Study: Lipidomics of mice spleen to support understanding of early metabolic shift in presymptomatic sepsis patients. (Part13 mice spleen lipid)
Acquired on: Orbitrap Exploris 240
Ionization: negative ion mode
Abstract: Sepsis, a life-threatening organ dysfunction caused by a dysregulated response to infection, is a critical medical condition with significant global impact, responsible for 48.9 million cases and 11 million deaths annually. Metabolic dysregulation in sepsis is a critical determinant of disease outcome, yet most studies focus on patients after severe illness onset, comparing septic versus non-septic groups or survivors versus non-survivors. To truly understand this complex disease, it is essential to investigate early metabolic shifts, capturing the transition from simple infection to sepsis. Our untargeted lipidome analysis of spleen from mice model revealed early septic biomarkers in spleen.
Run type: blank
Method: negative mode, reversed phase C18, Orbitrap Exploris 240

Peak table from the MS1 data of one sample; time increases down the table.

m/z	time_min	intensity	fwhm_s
1225.226	14.98	2.3e5	5
461.116	14.98	2.3e5	6
1304.242	14.98	2.0e5	5
1437.202	14.98	1.4e5	8
1165.259	14.98	1.4e5	5
1253.242	14.98	1.2e5	4
1372.196	14.99	3.0e5	3
1362.160	14.99	1.1e5	3
1380.226	15.00	1.7e5	26
207.837	15.03	1.5e5	8
215.868	15.03	1.2e5	8
743.139	15.07	6.7e5	8
313.078	15.08	1.0e6	4
224.027	15.08	7.3e5	4
297.047	15.08	6.6e5	4
225.025	15.08	5.4e5	4
1277.301	15.08	2.7e5	7
1488.291	15.08	2.2e5	9
240.059	15.08	2.0e5	4
1490.278	15.08	2.0e5	9
241.056	15.08	1.6e5	4
965.195	15.08	1.6e5	8
298.047	15.08	1.5e5	4
1487.291	15.08	1.5e5	10
1321.329	15.08	1.3e5	4
1026.252	15.08	1.3e5	4
1025.250	15.08	1.2e5	4
1492.245	15.10	1.1e5	7
205.840	15.17	1.6e5	7
221.843	15.17	1.2e5	7
502.138	15.17	1.1e5	7
207.837	15.18	1.6e5	7
215.868	15.18	1.1e5	7
219.845	15.20	1.6e5	7
261.892	15.20	1.4e5	7
1446.210	15.22	1.8e5	3
239.060	15.26	1.0e6	4
313.078	15.26	6.1e5	4
224.028	15.26	5.3e5	4
225.025	15.26	4.2e5	4
297.047	15.26	4.0e5	4
1025.162	15.26	1.9e5	4
240.058	15.26	1.4e5	4
215.868	15.36	1.2e5	7
207.837	15.38	1.6e5	7
261.892	15.38	1.6e5	7
219.845	15.38	1.5e5	7
205.840	15.38	1.5e5	7
221.842	15.38	1.1e5	7
239.060	15.43	6.4e5	4
313.078	15.43	4.2e5	4
224.027	15.43	2.9e5	3
297.047	15.43	2.6e5	4
225.025	15.43	2.3e5	3
207.837	15.52	1.4e5	7
205.840	15.53	1.5e5	6
261.892	15.53	1.4e5	6
297.047	15.59	1.8e5	4
224.027	15.59	1.7e5	4
225.025	15.59	1.4e5	4
223.028	15.73	8.5e5	4
297.047	15.73	1.3e5	4
224.027	15.73	1.2e5	4
221.842	16.08	1.1e5	140
229.921	16.20	1.3e5	299
205.840	16.44	1.7e5	174
493.242	16.85	1.2e5	60
919.708	16.85	1.1e5	8
207.837	16.86	1.9e5	109
491.359	16.86	1.6e5	9
377.273	16.86	1.2e5	241
494.106	16.86	1.1e5	180
219.845	16.88	1.7e5	140
504.135	17.58	1.3e5	218
492.109	18.77	1.1e5	184
502.138	18.99	1.7e5	227
261.892	19.09	2.6e5	281
263.889	19.10	1.8e5	219
231.932	19.21	2.0e5	199
271.921	19.81	1.2e5	192
265.951	20.16	2.1e5	164
393.171	20.33	1.1e5	198
308.917	20.55	1.2e5	98
323.909	20.57	1.2e5	173
333.938	20.58	2.4e5	164
401.925	20.65	1.7e5	122
537.901	20.66	1.4e5	97
240.929	20.83	1.2e5	99
374.906	20.88	2.4e5	117
435.894	20.89	1.4e5	91
367.906	20.92	2.2e5	153
296.890	20.93	1.2e5	184
299.919	20.94	1.1e5	164
510.881	20.97	3.0e5	86
605.888	20.97	1.3e5	94
306.919	20.98	3.7e5	173
442.894	20.98	3.2e5	76
238.932	20.98	3.2e5	208
578.869	20.98	2.9e5	56
646.856	20.98	2.6e5	10
469.913	20.98	1.5e5	108
503.881	20.98	1.5e5	35
379.931	20.98	1.2e5	5
352.912	20.98	1.2e5	8
741.859	20.98	1.1e5	8
215.868	21.00	2.4e5	5
648.853	21.00	1.1e5	7
371.901	21.01	4.9e5	7
439.888	21.01	3.8e5	9
634.890	21.01	3.7e5	6
507.876	21.01	3.1e5	6
643.850	21.01	2.8e5	6
711.837	21.01	2.6e5	5
575.863	21.01	2.2e5	7
714.843	21.01	2.1e5	8
782.830	21.01	2.0e5	7
779.824	21.01	2.0e5	5
850.817	21.01	1.6e5	5
847.811	21.01	1.6e5	4
915.800	21.01	1.3e5	5
893.806	21.01	1.3e5	5
825.818	21.01	1.2e5	5
983.785	21.01	1.2e5	4
205.988	21.01	1.2e5	11
235.926	21.02	1.1e6	9
656.885	21.02	9.0e5	6
202.079	21.02	8.6e5	9
724.872	21.02	6.2e5	6
792.859	21.02	5.0e5	5
430.928	21.02	4.4e5	7
740.845	21.02	3.9e5	5
498.915	21.02	3.6e5	6
203.087	21.02	3.4e5	7
860.847	21.02	3.1e5	5
343.995	21.02	2.6e5	13
876.822	21.02	2.2e5	5
838.853	21.02	1.9e5	5
1012.795	21.02	1.6e5	3
848.812	21.02	1.5e5	8
488.828	21.02	1.4e5	11
730.820	21.02	1.3e5	7
832.834	21.02	1.3e5	8
918.805	21.02	1.2e5	5
1006.779	21.02	1.2e5	5
906.840	21.02	1.2e5	5
1126.776	21.02	1.2e5	5
226.966	21.03	9.4e5	10
294.953	21.03	8.9e5	8
582.880	21.03	5.6e5	7
604.871	21.03	5.6e5	5
514.893	21.03	5.4e5	9
786.841	21.03	4.6e5	5
672.858	21.03	4.5e5	5
446.905	21.03	4.4e5	9
566.903	21.03	4.0e5	6
536.884	21.03	3.9e5	6
468.896	21.03	3.2e5	5
808.833	21.03	3.1e5	5
702.878	21.03	3.0e5	6
770.865	21.03	3.0e5	5
854.829	21.03	2.7e5	5
922.816	21.03	2.5e5	5
944.809	21.03	2.0e5	4
598.854	21.03	2.0e5	9
734.829	21.03	2.0e5	6
990.804	21.03	1.9e5	5
870.803	21.03	1.8e5	4
996.822	21.03	1.8e5	5
928.835	21.03	1.8e5	7
798.808	21.03	1.4e5	7
974.827	21.03	1.4e5	3
1058.791	21.03	1.4e5	5
912.788	21.03	1.4e5	3
824.808	21.03	1.4e5	3
764.847	21.03	1.3e5	7
916.799	21.03	1.3e5	7
332.922	21.03	1.3e5	6
552.858	21.03	1.2e5	4
866.797	21.03	1.2e5	7
708.828	21.03	1.1e5	7
620.845	21.03	1.1e5	5
688.833	21.03	1.1e5	5
756.821	21.03	1.0e5	5
378.918	21.04	6.9e5	11
650.867	21.04	4.9e5	6
718.854	21.04	4.6e5	5
310.931	21.04	4.1e5	17
666.841	21.04	2.3e5	6
802.816	21.04	1.8e5	7
400.909	21.04	1.8e5	6
938.791	21.04	1.7e5	5
934.784	21.04	1.5e5	5
780.825	21.04	1.5e5	9
662.834	21.04	1.3e5	9
530.867	21.04	1.3e5	9
776.815	21.04	1.2e5	8
526.867	21.04	1.1e5	5
892.796	21.04	1.1e5	4
628.873	21.05	1.5e5	11
254.917	21.05	1.5e5	9
